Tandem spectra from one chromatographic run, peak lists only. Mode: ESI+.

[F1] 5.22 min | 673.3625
Top	673.3638
High	479.3744
Mid	415.0526, 479.3535, 548.0352

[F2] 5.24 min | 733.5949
Top	675.5378
High	184.0737, 733.5908

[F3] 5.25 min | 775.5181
Top	503.2873, 713.4842
High	184.0719, 444.2135, 475.2507, 592.4408, 716.4216, 716.4593, 731.5131, 744.5068
Mid	195.0385, 416.1942, 438.2302, 462.2346, 591.4349, 616.1600, 656.4027, 713.5300, 714.4803, 717.5505, 731.4732, 757.4252
Low	146.9870, 521.3100, 757.5544

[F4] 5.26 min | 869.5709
Top	675.5388
High	184.0732
Mid	869.5719

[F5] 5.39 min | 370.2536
Top	370.2567
High	162.9449, 361.2528
Mid	166.0679, 262.2484, 262.2650, 352.2699
Low	86.0987, 101.0600, 118.9241, 184.0728, 222.0195, 325.3236, 335.2160, 353.2056, 355.2496

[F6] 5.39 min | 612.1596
Top	281.0522, 297.0788, 355.0694, 612.1525
High	207.0317, 223.0628, 299.0587, 595.1368
Mid	225.0390, 267.0002, 371.0943, 373.0833, 400.9762
Low	302.9225, 487.0482, 489.0507

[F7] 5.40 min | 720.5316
Top	720.5342
High	621.3484
Mid	184.0741, 621.3239, 690.9897
Low	100.1159, 220.1818, 280.2668, 346.0064, 500.4848, 518.4725, 518.5092, 526.4650, 636.4376, 650.4279, 659.7910, 680.4160, 680.4385, 690.6533, 701.5634

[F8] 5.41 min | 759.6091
Top	701.5558
High	184.0727

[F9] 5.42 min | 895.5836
Top	701.5544
High	184.0730, 895.5806

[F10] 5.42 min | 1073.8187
Top	723.5328, 1073.8040
High	664.4589
Mid	665.4620, 680.4175, 724.5003
Low	540.4706, 724.5408, 724.5724, 740.5258

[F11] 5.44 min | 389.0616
Top	195.0362
High	116.9681, 371.0534
Mid	389.0647
Low	134.9784

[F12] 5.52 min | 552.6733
Top	59.0635, 355.0657, 371.1012, 445.1212
High	109.1076, 207.0277, 266.9976, 280.2633, 281.0510, 358.2635, 470.3640, 470.3925, 493.4251, 517.4553, 517.4842, 517.5009, 535.4771, 535.5295
Mid	195.0362, 207.0206, 223.0635, 298.2724, 299.0614, 429.3896

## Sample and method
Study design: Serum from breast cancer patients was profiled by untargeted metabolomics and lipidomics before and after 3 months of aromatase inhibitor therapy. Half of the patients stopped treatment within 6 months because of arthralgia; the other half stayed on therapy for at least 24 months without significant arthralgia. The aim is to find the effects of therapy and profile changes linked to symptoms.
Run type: pooled QC
Method: positive mode
Title: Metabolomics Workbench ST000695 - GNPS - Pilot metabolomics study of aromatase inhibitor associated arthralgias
